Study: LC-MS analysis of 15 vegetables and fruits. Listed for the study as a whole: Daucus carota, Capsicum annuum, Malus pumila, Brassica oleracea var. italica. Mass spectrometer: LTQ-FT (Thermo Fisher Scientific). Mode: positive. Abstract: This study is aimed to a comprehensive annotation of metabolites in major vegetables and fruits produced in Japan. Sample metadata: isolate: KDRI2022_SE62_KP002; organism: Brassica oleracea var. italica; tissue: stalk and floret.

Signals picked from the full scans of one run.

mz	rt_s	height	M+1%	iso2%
487.144	2660	3.1e5	27	-
632.356	2669	2.2e5	-	-
465.102	2683	1.3e6	23	-
281.174	2683	1.8e5	-	-
745.391	2688	1.6e6	53	-
745.140	2688	1.0e6	136	-
657.328	2688	7.8e5	41	16
993.184	2688	3.2e5	167	-
573.270	2688	1.8e5	-	-
367.160	2712	1.5e5	-	-
955.381	2723	2.7e5	-	-
671.963	2727	1.6e5	-	-
657.327	2731	9.8e7	41	10
495.297	2731	1.2e6	30	-
511.292	2731	1.1e6	32	-
655.313	2731	7.5e5	42	-
330.171	2731	5.9e5	-	-
677.018	2731	3.2e5	-	-
675.748	2731	2.9e5	-	-
673.220	2731	2.6e5	-	-
614.739	2731	2.3e5	-	-
612.644	2731	2.2e5	-	-
747.087	2731	2.1e5	-	-
843.094	2731	1.8e5	-	-
748.641	2731	1.8e5	-	-
657.570	2731	1.8e5	-	-
964.826	2731	1.4e5	-	-
657.613	2731	1.4e5	-	-
310.068	2734	3.1e5	-	-
657.528	2734	2.0e5	56	-
697.235	2738	4.5e5	-	-
717.349	2742	8.6e6	43	12
641.172	2742	3.8e5	-	-
839.262	2750	1.5e5	47	-
306.097	2754	2.6e5	16	-
747.322	2754	2.1e5	46	-
687.339	2758	7.9e6	44	11
841.514	2758	2.2e5	44	-
371.206	2762	1.8e5	-	-
781.329	2783	7.9e5	45	13
255.159	2794	3.0e5	-	-
449.107	2828	4.3e6	24	5
781.275	2828	2.7e5	-	-
287.055	2828	2.4e5	-	-
1203.344	2832	2.9e5	-	-
531.170	2839	1.2e7	27	6
772.266	2839	1.3e6	39	10
1061.337	2839	7.4e5	49	-
1285.407	2839	3.7e5	68	-
369.118	2839	3.1e5	18	-
351.107	2839	1.4e5	-	-
641.333	2849	1.3e7	41	10
495.296	2849	4.3e5	32	-
479.118	2853	6.9e5	23	-
701.354	2857	1.1e6	42	10
475.181	2866	1.5e5	-	-
671.344	2870	1.9e6	43	-
501.160	2874	1.1e7	26	6
742.255	2874	1.6e6	39	9
1001.315	2874	8.6e5	48	17
339.107	2874	3.7e5	18	-
1225.385	2874	3.1e5	62	-
321.097	2874	1.5e5	-	-
544.232	2886	1.6e5	-	-
723.213	2891	4.4e5	35	12
712.245	2899	7.1e5	36	10
693.203	2903	3.3e5	35	10
793.328	2927	2.0e6	45	13
531.171	2927	3.6e5	24	-
451.090	2927	1.9e5	18	7
772.266	2927	1.4e5	36	-
502.264	2935	1.4e5	22	-
457.207	2939	1.9e6	24	5
618.305	2948	4.6e5	33	-
531.170	2953	5.0e5	28	5
903.291	2957	4.9e5	48	13
501.160	2961	6.9e5	26	5
742.255	2961	2.5e5	36	-
457.290	2984	9.6e5	25	4
439.280	2984	2.6e5	27	-
341.207	2984	1.5e5	-	-
526.142	3002	2.8e5	24	-
537.163	3019	3.3e5	23	9
431.121	3038	2.6e5	18	-
448.148	3038	1.8e5	17	-
340.078	3056	2.7e5	14	-
457.207	3063	4.7e5	26	5
737.229	3066	1.0e7	39	11
978.324	3066	6.9e5	52	15
677.208	3077	2.0e5	29	-
426.178	3081	2.0e5	-	-
539.180	3081	1.6e5	20	-
619.276	3087	4.0e6	38	9
707.218	3102	1.0e7	37	10
948.314	3102	7.7e5	52	15
369.118	3102	2.1e5	21	-
891.319	3106	2.3e5	107	-
737.230	3111	6.6e5	36	-
881.362	3111	2.5e5	52	-
851.349	3115	1.5e7	53	16
426.178	3119	4.8e6	46	-
689.318	3119	6.5e5	42	11
459.307	3119	3.8e5	23	-
849.332	3119	2.2e5	55	-
707.218	3141	2.3e6	35	10
677.208	3146	7.2e5	36	9
918.302	3146	3.7e5	47	15
616.265	3146	1.9e5	47	13
430.170	3170	3.9e5	21	-
537.164	3183	5.4e5	24	7
677.207	3183	4.8e5	37	-
791.313	3188	1.7e5	41	12
418.181	3219	2.1e6	50	-
673.323	3219	2.6e5	41	9
835.353	3223	4.3e6	53	15
895.375	3228	6.1e5	55	18
448.191	3228	3.2e5	50	-
503.179	3233	2.6e5	24	-
737.229	3241	2.7e5	37	-
865.365	3246	3.5e6	53	16
433.186	3246	1.9e6	50	-
689.317	3246	1.7e5	39	-
703.334	3246	1.5e5	46	-
707.218	3267	3.9e5	36	-
721.233	3332	1.4e5	41	-
737.229	3335	4.5e5	36	12
819.359	3348	2.1e6	52	15
410.183	3348	1.4e6	48	-
673.323	3348	1.4e5	46	11
849.370	3353	4.5e5	56	-
425.189	3353	2.3e5	54	-
631.276	3372	9.4e5	37	-
707.218	3377	2.8e5	36	10
517.194	3377	2.0e5	22	8
647.270	3377	1.6e5	40	11
617.260	3392	5.2e5	38	5
593.331	3424	2.1e5	35	9
803.364	3458	2.7e6	52	16
402.186	3458	1.5e6	55	-
657.328	3458	3.2e5	43	8
833.374	3488	5.4e5	57	15
417.191	3488	2.5e5	57	-
524.261	3532	3.6e5	25	6
346.258	3553	1.4e5	-	-
346.258	3583	1.1e6	19	2
311.221	3583	1.1e6	20	3
293.211	3583	1.0e6	21	-
657.457	3583	9.0e5	42	8
711.374	3583	7.4e5	40	-
679.438	3583	6.5e5	42	-
275.200	3583	4.7e5	16	-
621.436	3583	4.6e5	36	-
351.214	3583	4.2e5	19	-
674.483	3583	3.3e5	-	-
695.406	3583	3.2e5	40	-
603.425	3583	3.0e5	42	-
639.446	3583	2.9e5	39	-
367.188	3583	2.5e5	-	-
213.148	3583	2.5e5	12	-
505.352	3583	2.4e5	32	-
710.369	3583	2.1e5	-	-
681.410	3583	1.8e5	39	10
701.422	3583	1.4e5	39	-
524.262	3587	2.1e5	27	-
566.309	3587	1.5e5	-	-
787.369	3592	6.2e5	55	15
394.188	3592	2.2e5	52	-
577.337	3693	1.7e5	38	-
811.395	3705	1.5e5	38	13
828.422	3708	2.8e5	44	11
793.384	3708	2.2e5	39	11
348.274	3737	4.1e5	21	-
683.470	3737	2.4e5	41	-
715.406	3737	2.1e5	43	34
353.229	3737	1.5e5	22	-
661.488	3741	2.7e5	42	-
295.226	3741	2.6e5	19	-
313.237	3741	2.1e5	18	-
213.148	3741	1.6e5	-	-
828.421	3775	1.8e5	42	12
316.284	3854	3.0e5	18	-
617.330	3882	1.4e5	33	-
559.326	3887	4.9e5	35	9
316.284	3898	1.3e6	18	2
666.369	3926	6.2e5	33	9
649.343	3926	4.3e5	33	9
631.331	3926	2.2e5	38	-
325.237	3926	1.9e5	21	-
666.369	3999	4.4e5	34	9
649.342	3999	3.2e5	37	7
325.237	3999	1.6e5	19	-
490.292	4111	2.6e5	29	-
328.284	4154	1.8e5	22	-
490.292	4181	3.0e5	28	5
485.287	4253	2.3e5	26	-
677.374	4317	1.3e6	37	10
694.400	4317	1.2e6	37	11
353.268	4317	7.0e5	23	3
659.364	4317	6.5e5	37	9
497.311	4317	3.8e5	31	-
